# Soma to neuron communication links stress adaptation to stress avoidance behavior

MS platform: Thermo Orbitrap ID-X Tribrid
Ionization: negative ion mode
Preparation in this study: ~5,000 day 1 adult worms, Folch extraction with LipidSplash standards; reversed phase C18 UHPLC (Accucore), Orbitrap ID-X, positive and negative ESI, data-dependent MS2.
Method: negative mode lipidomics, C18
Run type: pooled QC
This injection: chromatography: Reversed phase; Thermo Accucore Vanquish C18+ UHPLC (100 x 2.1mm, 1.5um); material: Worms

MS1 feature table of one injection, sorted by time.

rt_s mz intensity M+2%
1582 491.286 4.6e4 -
1582 535.276 4.5e4 -
1582 437.239 4.5e4 -
1582 772.999 4.3e4 -
1583 593.020 3.3e5 -
1583 675.023 2.3e5 -
1583 511.017 1.6e5 -
1583 841.002 1.4e5 -
1583 799.014 1.2e5 -
1583 429.213 1.2e5 -
1583 427.234 7.6e4 -
1583 253.144 4.5e4 -
1585 305.059 4.5e4 -
1586 427.018 9.1e4 -
1586 509.021 6.7e4 -
1586 610.960 4.9e4 -
1587 364.951 1.8e5 -
1587 446.954 1.2e5 -
1587 345.015 9.2e4 -
1587 528.957 7.5e4 -
1587 492.990 4.9e4 -
1588 410.987 5.2e4 -
1588 276.874 7.6e4 -
1589 282.948 3.6e5 5
1589 260.873 1.0e5 -
1589 342.876 5.8e4 -
1589 424.879 5.5e4 -
1590 272.883 5.9e4 -
1590 256.866 6.3e4 -
1591 358.946 4.7e4 -
1592 365.031 4.7e4 -
1593 447.034 4.4e4 -
1593 283.028 9.9e4 -
1606 291.989 1.3e5 -
1608 292.025 1.4e5 -
1608 268.942 4.3e4 -
